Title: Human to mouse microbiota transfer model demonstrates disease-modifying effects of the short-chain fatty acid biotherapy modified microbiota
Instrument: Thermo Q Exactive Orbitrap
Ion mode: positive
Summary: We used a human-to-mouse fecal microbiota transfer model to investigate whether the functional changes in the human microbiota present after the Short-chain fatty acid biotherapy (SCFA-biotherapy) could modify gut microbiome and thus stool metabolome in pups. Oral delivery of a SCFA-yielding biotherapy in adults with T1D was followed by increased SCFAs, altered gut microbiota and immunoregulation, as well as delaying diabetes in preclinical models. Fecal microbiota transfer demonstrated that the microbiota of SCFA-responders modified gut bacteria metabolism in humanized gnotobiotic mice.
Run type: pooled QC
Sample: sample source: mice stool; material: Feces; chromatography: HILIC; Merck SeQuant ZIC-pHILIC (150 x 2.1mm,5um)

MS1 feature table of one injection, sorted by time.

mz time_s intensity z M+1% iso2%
144.045 648 1.6e6 - - -
148.040 648 1.6e6 - - -
187.058 648 1.5e6 - - -
252.025 648 1.4e6 - - -
316.152 648 1.3e6 - - -
414.139 648 1.1e6 - - -
111.044 648 1.1e6 - - -
244.129 649 4.7e6 - - -
333.134 649 2.0e6 - - -
234.088 649 1.9e6 - - -
116.050 649 1.4e6 - - -
341.184 649 1.4e6 - - -
188.129 649 1.3e6 - - -
265.155 649 1.1e6 - - -
298.091 649 1.0e6 - - -
415.115 650 2.0e6 - - -
225.087 650 1.8e6 - - -
508.143 650 1.1e6 - - -
227.128 650 4.5e6 - - -
175.079 650 3.7e6 - - -
300.120 650 3.5e6 1 29 -
214.119 650 2.7e6 - - -
271.081 650 2.5e6 - - -
368.148 650 2.3e6 - - -
498.124 650 2.2e6 - - -
406.171 650 1.8e6 - - -
232.082 650 1.8e6 - - -
190.099 650 1.2e6 - - -
205.119 650 1.1e6 - - -
431.215 650 1.1e6 - - -
208.094 651 3.8e6 - - -
324.112 651 2.5e6 - - -
340.124 651 1.1e6 - - -
348.156 651 1.1e6 - - -
272.125 652 3.9e6 - - -
349.152 652 2.9e6 - - -
244.155 652 2.5e6 - - -
153.060 652 1.8e6 - - -
138.043 652 1.5e6 - - -
537.170 653 2.2e6 - - -
278.113 653 1.5e6 - - -
288.143 654 3.3e6 - - -
225.099 654 3.2e6 - - -
342.155 654 2.7e6 - - -
260.103 654 1.5e6 - - -
290.087 654 1.4e6 - - -
225.123 654 1.2e6 - - -
417.202 654 1.1e6 - - -
206.139 654 1.0e6 - - -
301.090 655 4.4e6 - - -
202.119 655 2.7e6 - - -
382.162 655 1.6e6 - - -
295.142 656 5.2e6 - - -
334.177 656 3.5e6 - - -
266.089 656 2.4e6 - - -
184.109 656 1.2e6 - - -
324.146 656 1.0e6 - - -
371.159 656 1.0e6 - - -
250.129 657 3.2e6 - - -
257.125 657 1.3e6 - - -
467.252 657 1.1e6 - - -
269.112 658 2.7e6 - - -
305.150 658 2.5e6 - - -
299.160 658 2.0e6 - - -
205.082 658 1.2e6 - - -
304.103 658 1.0e6 - - -
86.097 659 5.0e6 - - -
228.098 659 3.6e6 - - -
300.144 659 2.3e6 - - -
326.124 659 1.6e6 - - -
396.180 659 1.2e6 - - -
421.160 659 1.2e6 - - -
310.093 660 1.2e6 - - -
242.139 660 1.1e6 - - -
243.123 660 4.6e6 - - -
213.087 660 3.2e6 - - -
179.107 660 2.1e6 - - -
201.088 660 2.0e6 - - -
265.105 660 2.0e6 - - -
261.109 660 1.8e6 - - -
374.217 660 1.6e6 - - -
382.198 660 1.4e6 - - -
384.188 660 1.4e6 - - -
92.110 660 1.3e6 - - -
376.195 660 1.2e6 - - -
440.208 660 1.2e6 - - -
398.168 660 1.1e6 - - -
86.097 661 5.5e6 - - -
225.112 661 2.9e6 - - -
148.061 661 2.7e6 - - -
359.144 661 1.8e6 - - -
565.156 661 1.4e6 - - -
214.108 662 3.0e6 - - -
255.097 662 1.6e6 - - -
100.076 662 1.5e6 - - -
375.192 663 5.4e6 - - -
326.145 663 3.4e6 - - -
178.072 663 2.5e6 - - -
227.114 663 2.5e6 - - -
297.181 663 2.3e6 - - -
412.147 663 2.3e6 - - -
299.172 663 1.2e6 - - -
341.133 663 1.2e6 - - -
174.124 664 5.5e6 - - -
133.106 664 5.3e6 - - -
210.077 664 3.4e6 - - -
289.092 664 2.7e6 - - -
332.150 664 1.8e6 - - -
371.182 664 1.7e6 - - -
287.161 664 1.3e6 - - -
417.199 664 1.2e6 - - -
387.186 664 1.2e6 - - -
150.078 665 5.1e6 - - -
239.103 665 2.3e6 - - -
366.166 665 1.0e6 - - -
252.087 666 3.2e6 - - -
183.075 666 3.0e6 - - -
278.089 667 4.8e6 - - -
282.109 667 2.0e6 - - -
231.086 667 1.4e6 - - -
255.146 667 1.3e6 - - -
118.101 667 1.2e6 - - -
176.129 668 3.0e6 - - -
334.093 668 2.3e6 - - -
236.067 668 2.0e6 - - -
118.097 668 1.6e6 - - -
369.166 668 1.4e6 - - -
254.151 668 1.1e6 - - -
176.092 669 5.4e6 - - -
202.108 669 4.9e6 - - -
178.108 669 2.5e6 - - -
278.150 669 1.6e6 - - -
329.171 669 1.5e6 - - -
152.071 669 1.1e6 - - -
238.082 669 1.1e6 - - -
363.155 669 1.0e6 - - -
187.072 670 2.8e6 - - -
243.098 670 2.1e6 - - -
397.162 670 1.4e6 - - -
214.082 670 1.3e6 - - -
209.093 670 1.2e6 - - -
298.115 670 1.8e6 - - -
203.140 670 1.6e6 - - -
344.150 671 2.3e6 - - -
315.156 671 1.7e6 - - -
391.189 671 1.0e6 - - -
265.155 672 2.4e6 - - -
266.160 672 1.4e6 - - -
292.166 672 1.3e6 - - -
439.256 672 1.1e6 - - -
188.103 673 3.4e6 - - -
144.618 673 2.0e6 - - -
288.229 673 1.4e6 - - -
494.180 673 1.3e6 - - -
118.072 673 1.1e6 - - -
206.046 674 3.2e6 - - -
195.114 674 2.9e6 - - -
104.107 674 1.4e6 - - -
346.149 674 1.2e6 - - -
415.181 674 1.1e6 - - -
374.157 675 5.5e6 - - -
246.060 675 1.8e6 - - -
322.189 675 1.5e6 - - -
317.171 675 1.4e6 - - -
468.172 675 1.1e6 - - -
201.076 675 1.1e6 - - -
165.103 675 1.0e6 - - -
202.072 676 1.4e6 - - -
256.130 677 4.0e6 - - -
191.103 677 3.8e6 - - -
353.134 677 1.3e6 - - -
472.200 677 1.2e6 - - -
288.088 677 1.1e6 - - -
267.098 677 1.1e6 - - -
277.090 678 3.4e6 - - -
236.129 678 2.8e6 - - -
280.165 678 1.9e6 - - -
172.097 678 1.2e6 - - -
158.093 679 3.2e6 - - -
112.051 679 2.8e6 - - -
220.138 679 1.9e6 - - -
155.054 679 1.7e6 - - -
119.055 679 1.5e6 - - -
284.135 679 1.3e6 - - -
245.161 680 3.1e6 - - -
333.115 680 2.7e6 - - -
294.182 680 1.8e6 - - -
336.192 680 1.6e6 - - -
321.076 680 1.1e6 - - -
238.129 680 1.1e6 - - -
228.087 680 5.2e6 - - -
213.097 680 4.0e6 - - -
104.053 680 2.6e6 - - -
343.198 680 2.0e6 - - -
333.156 680 1.9e6 - - -
359.241 680 1.7e6 - - -
341.171 680 1.7e6 - - -
375.159 680 1.2e6 - - -
157.098 680 1.2e6 - - -
259.080 680 1.2e6 - - -
